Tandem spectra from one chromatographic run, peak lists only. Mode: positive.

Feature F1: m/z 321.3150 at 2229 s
321.315|100 303.305|20 97.101|10 109.101|8 95.085|8 111.117|7 123.117|5 135.117|5 149.133|4 121.101|4 137.133|3 125.133|3 111.081|3 265.063|2

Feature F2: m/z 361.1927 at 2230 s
305.131|100 249.068|73 306.134|62 361.193|49 250.071|28

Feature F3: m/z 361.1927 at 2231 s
306.153|100 305.117|75 175.109|6 344.244|4 135.049|4 250.110|3 176.119|3 249.098|2 345.325|2

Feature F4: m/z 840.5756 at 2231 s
283.263|100 171.138|94 184.073|52 227.201|20 655.563|7 207.998|5 163.877|2 232.004|2 125.000|2 648.385|2

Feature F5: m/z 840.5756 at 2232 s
822.698|100 655.711|80 806.678|56 654.674|9 804.659|8 700.582|8 653.645|7 823.646|6 227.115|5 184.031|4 742.866|4 781.670|3 660.544|3 753.654|3

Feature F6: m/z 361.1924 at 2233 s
361.193|100 305.131|80 249.068|21 175.112|2

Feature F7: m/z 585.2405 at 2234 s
568.232|100 567.426|32 211.189|23 339.980|12 529.421|9 441.320|6 475.333|6 442.410|4 565.911|4 419.224|3

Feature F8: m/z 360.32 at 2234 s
360.325|100 305.130|47 249.068|6

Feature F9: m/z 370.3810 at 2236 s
352.358|100 325.330|41 314.188|36 324.327|28 310.347|13 340.357|12 284.332|8 97.101|7 314.341|5 355.231|5 328.356|5 95.085|5 296.332|4 128.107|4

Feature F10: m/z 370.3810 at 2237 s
352.369|100 314.218|17 353.336|11 325.384|8 335.354|8 342.317|7 296.353|6 310.338|5 324.365|4 334.406|2 328.375|2 326.396|2

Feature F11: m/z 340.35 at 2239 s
323.374|100 305.338|43 322.389|25 304.353|11 256.280|3 241.298|3 227.254|3 228.276|2 242.288|2 111.116|2 269.251|2

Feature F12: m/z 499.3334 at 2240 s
443.272|100 387.209|15 499.334|15

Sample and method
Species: Homo sapiens
Mass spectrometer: LTQ Orbitrap Velos
Preparation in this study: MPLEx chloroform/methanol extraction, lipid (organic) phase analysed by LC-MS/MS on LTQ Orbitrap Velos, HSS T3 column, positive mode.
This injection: extract: MPLEx chloroform phase (lipids); treatment: mock infection; time: 36 h; material: primary human microvascular endothelial cells; method: lipidomics, positive mode, HSS T3 column, LTQ Orbitrap Velos
Project: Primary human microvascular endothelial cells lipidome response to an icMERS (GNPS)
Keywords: omics, lipidomics, MERS-CoV
